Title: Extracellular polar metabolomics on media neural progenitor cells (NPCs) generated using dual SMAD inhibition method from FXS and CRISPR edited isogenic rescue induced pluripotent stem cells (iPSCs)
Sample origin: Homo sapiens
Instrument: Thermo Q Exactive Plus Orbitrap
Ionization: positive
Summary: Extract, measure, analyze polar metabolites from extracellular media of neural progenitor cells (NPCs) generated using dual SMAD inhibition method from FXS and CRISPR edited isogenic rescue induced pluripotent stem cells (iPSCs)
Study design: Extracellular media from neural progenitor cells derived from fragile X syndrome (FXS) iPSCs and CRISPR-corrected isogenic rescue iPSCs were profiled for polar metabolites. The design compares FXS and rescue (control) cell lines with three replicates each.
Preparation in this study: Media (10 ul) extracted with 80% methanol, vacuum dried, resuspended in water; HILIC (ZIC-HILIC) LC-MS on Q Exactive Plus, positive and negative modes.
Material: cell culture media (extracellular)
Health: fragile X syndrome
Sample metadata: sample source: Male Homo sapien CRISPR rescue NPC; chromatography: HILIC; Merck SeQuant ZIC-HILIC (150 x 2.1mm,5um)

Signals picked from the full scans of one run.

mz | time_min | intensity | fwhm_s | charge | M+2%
131.118 | 10.46 | 1.4e6 | 153 | - | -
139.018 | 10.46 | 6.8e5 | 12 | - | -
88.076 | 10.48 | 1.2e7 | 22 | - | -
72.081 | 10.48 | 1.3e6 | 26 | - | -
125.071 | 10.48 | 1.2e6 | 129 | - | -
127.087 | 10.48 | 5.5e5 | 42 | - | -
203.150 | 10.58 | 1.6e6 | 19 | 1 | -
88.076 | 10.60 | 1.3e7 | 7 | - | -
105.102 | 10.60 | 1.2e7 | 17 | - | -
104.118 | 10.60 | 1.9e6 | 13 | - | -
114.103 | 10.60 | 4.9e5 | 43 | - | -
139.018 | 10.68 | 7.0e5 | 32 | - | -
126.103 | 10.70 | 5.7e5 | 25 | - | -
74.097 | 10.84 | 7.7e6 | 50 | - | -
195.113 | 10.84 | 4.9e5 | 97 | 1 | -
123.055 | 10.87 | 6.9e6 | 136 | - | -
119.090 | 10.87 | 8.2e5 | 45 | - | -
136.062 | 10.92 | 5.4e6 | 121 | - | -
104.107 | 10.99 | 2.4e6 | 29 | - | -
104.071 | 11.01 | 9.6e5 | 30 | - | -
126.103 | 11.04 | 5.2e5 | 7 | 1 | -
104.071 | 11.11 | 7.7e5 | 9 | - | -
88.076 | 11.16 | 1.3e7 | 6 | - | -
74.097 | 11.23 | 6.6e6 | 26 | - | -
126.103 | 11.23 | 5.5e5 | 13 | - | -
123.040 | 11.30 | 2.2e6 | 303 | - | -
88.076 | 11.33 | 1.3e7 | 9 | - | -
105.102 | 11.33 | 1.3e7 | 17 | - | -
104.071 | 11.33 | 8.5e5 | 17 | - | -
127.087 | 11.33 | 6.5e5 | 101 | - | -
139.018 | 11.35 | 6.7e5 | 137 | - | -
126.103 | 11.37 | 5.7e5 | 29 | - | -
105.102 | 11.45 | 1.2e7 | 6 | - | -
115.087 | 11.47 | 6.6e5 | 113 | - | -
116.071 | 11.49 | 7.2e5 | 30 | - | -
133.097 | 11.49 | 5.6e5 | 23 | - | -
70.066 | 11.54 | 5.4e5 | 101 | - | -
74.097 | 11.66 | 6.7e6 | 40 | - | -
88.076 | 11.71 | 1.3e7 | 6 | - | -
105.102 | 11.71 | 1.2e7 | 27 | - | -
88.076 | 11.81 | 1.3e7 | 39 | - | -
126.103 | 11.88 | 4.9e5 | 13 | - | -
105.102 | 12.00 | 1.2e7 | 32 | - | -
74.097 | 12.00 | 6.5e6 | 13 | - | -
104.071 | 12.12 | 9.1e5 | 51 | - | -
74.097 | 12.19 | 6.3e6 | 16 | - | -
90.092 | 12.31 | 1.3e6 | 9 | - | -
84.081 | 12.36 | 3.2e6 | 6 | - | -
72.081 | 12.41 | 1.4e6 | 117 | - | -
104.118 | 12.43 | 2.7e6 | 198 | - | -
268.186 | 12.46 | 4.9e5 | 35 | - | -
105.102 | 12.51 | 1.1e7 | 12 | - | -
74.097 | 12.51 | 6.6e6 | 16 | - | -
148.116 | 12.51 | 1.7e6 | 19 | 1 | -
87.092 | 12.51 | 1.6e6 | 90 | 1 | -
191.102 | 12.51 | 1.4e6 | 19 | - | -
146.165 | 12.51 | 5.4e5 | 189 | 1 | -
147.113 | 12.53 | 2.4e7 | 19 | 1 | -
130.086 | 12.53 | 1.7e7 | 19 | 1 | -
125.071 | 12.53 | 9.4e5 | 25 | - | -
84.081 | 12.55 | 8.6e6 | 14 | 1 | -
129.102 | 12.58 | 1.5e6 | 23 | 1 | -
126.055 | 12.58 | 6.5e5 | 62 | - | -
136.062 | 12.60 | 4.2e6 | 6 | - | -
87.092 | 12.60 | 1.6e6 | 12 | - | -
128.071 | 12.63 | 9.7e5 | 37 | - | -
175.119 | 12.65 | 2.7e6 | 6 | - | -
88.076 | 12.75 | 1.2e7 | 6 | - | -
105.102 | 12.75 | 1.1e7 | 10 | - | -
74.097 | 12.75 | 7.1e6 | 9 | - | -
104.071 | 12.77 | 8.1e5 | 72 | - | -
136.062 | 12.79 | 4.6e6 | 32 | - | -
127.087 | 12.79 | 5.9e5 | 14 | - | -
74.097 | 12.89 | 6.9e6 | 12 | - | -
131.118 | 12.94 | 1.3e6 | 13 | - | -
70.066 | 12.94 | 6.1e5 | 9 | - | -
175.127 | 12.99 | 7.9e5 | 24 | - | -
175.125 | 12.99 | 7.5e5 | 23 | - | -
219.109 | 13.01 | 2.8e6 | 22 | 1 | -
386.206 | 13.01 | 1.4e6 | 19 | - | -
197.101 | 13.01 | 1.1e6 | 26 | - | -
349.230 | 13.03 | 8.3e5 | 16 | 1 | -
175.119 | 13.06 | 1.3e8 | 24 | 1 | -
125.071 | 13.06 | 1.0e6 | 24 | - | -
371.212 | 13.06 | 6.4e5 | 17 | 1 | -
176.116 | 13.08 | 1.8e6 | 24 | 1 | -
158.092 | 13.08 | 1.6e6 | 26 | - | -
116.071 | 13.08 | 1.2e6 | 27 | 1 | -
70.066 | 13.11 | 7.2e5 | 7 | 1 | -
88.076 | 13.13 | 1.0e7 | 17 | - | -
112.087 | 13.13 | 4.7e6 | 32 | 1 | -
130.097 | 13.13 | 2.4e6 | 26 | 1 | -
229.166 | 13.13 | 5.4e5 | 6 | - | -
124.087 | 13.15 | 1.3e6 | 123 | - | -
175.113 | 13.15 | 5.8e5 | 19 | - | -
74.097 | 13.18 | 7.2e6 | 27 | - | -
90.092 | 13.18 | 1.0e6 | 50 | - | -
105.102 | 13.23 | 9.5e6 | 16 | - | -
136.062 | 13.27 | 4.4e6 | 9 | - | -
90.092 | 13.35 | 1.1e6 | 7 | - | -
127.087 | 13.35 | 5.3e5 | 30 | - | -
105.102 | 13.42 | 1.0e7 | 7 | - | -
125.071 | 13.47 | 9.9e5 | 153 | - | -
139.018 | 13.47 | 5.4e5 | 13 | - | -
127.087 | 13.56 | 5.5e5 | 20 | - | -
88.076 | 13.61 | 1.2e7 | 10 | - | -
74.097 | 13.66 | 6.8e6 | 7 | - | -
104.071 | 13.66 | 8.4e5 | 27 | 1 | -
88.076 | 13.73 | 1.2e7 | 14 | - | -
88.076 | 13.76 | 1.1e7 | 4 | - | -
90.092 | 13.83 | 1.0e6 | 26 | - | -
127.087 | 13.83 | 5.6e5 | 7 | - | -
124.059 | 13.83 | 5.0e5 | 333 | - | -
105.102 | 13.85 | 1.0e7 | 26 | - | -
74.097 | 13.92 | 7.2e6 | 6 | - | -
127.087 | 13.92 | 5.5e5 | 16 | - | -
90.092 | 14.02 | 1.0e6 | 17 | - | -
88.076 | 14.07 | 1.2e7 | 46 | - | -
112.087 | 14.07 | 8.5e5 | 26 | - | -
90.092 | 14.19 | 9.7e5 | 12 | - | -
127.087 | 14.21 | 5.8e5 | 12 | - | -
105.102 | 14.29 | 9.8e6 | 6 | - | -
127.087 | 14.36 | 5.9e5 | 12 | - | -
105.102 | 14.38 | 9.8e6 | 9 | - | -
136.062 | 14.41 | 4.9e6 | 78 | - | -
90.092 | 14.43 | 9.1e5 | 9 | - | -
105.102 | 14.53 | 9.9e6 | 22 | - | -
74.097 | 14.53 | 7.8e6 | 39 | - | -
90.092 | 14.55 | 9.8e5 | 13 | - | -
88.076 | 14.72 | 1.1e7 | 14 | - | -
74.097 | 14.72 | 8.1e6 | 29 | - | -
127.087 | 14.72 | 6.0e5 | 46 | - | -
136.062 | 14.87 | 5.2e6 | 27 | - | -
105.102 | 14.89 | 9.1e6 | 17 | - | -
130.159 | 15.11 | 8.8e5 | 117 | - | -
105.102 | 15.20 | 8.9e6 | 51 | - | -
88.076 | 15.28 | 1.1e7 | 19 | - | -
104.071 | 15.30 | 9.0e5 | 84 | - | -
127.087 | 15.35 | 5.5e5 | 14 | - | -
90.092 | 15.37 | 1.3e6 | 42 | - | -
88.076 | 15.49 | 9.7e6 | 7 | - | -
90.092 | 15.49 | 1.1e6 | 10 | - | -
146.980 | 15.49 | 8.1e5 | 85 | - | -
74.097 | 15.54 | 7.3e6 | 6 | - | -
144.982 | 15.59 | 1.8e6 | 91 | - | -
127.087 | 15.64 | 5.6e5 | 16 | - | -
143.039 | 15.73 | 1.1e6 | 107 | - | -
90.092 | 15.73 | 1.0e6 | 12 | - | -
90.092 | 15.83 | 1.1e6 | 6 | - | -
127.087 | 15.90 | 6.0e5 | 29 | - | -
74.097 | 15.97 | 8.5e6 | 41 | - | -
143.039 | 15.97 | 1.3e6 | 29 | - | -
105.102 | 16.00 | 7.0e6 | 10 | - | -
105.102 | 16.17 | 6.6e6 | 9 | - | -
88.076 | 16.29 | 8.9e6 | 6 | - | -
74.097 | 16.36 | 8.9e6 | 6 | - | -
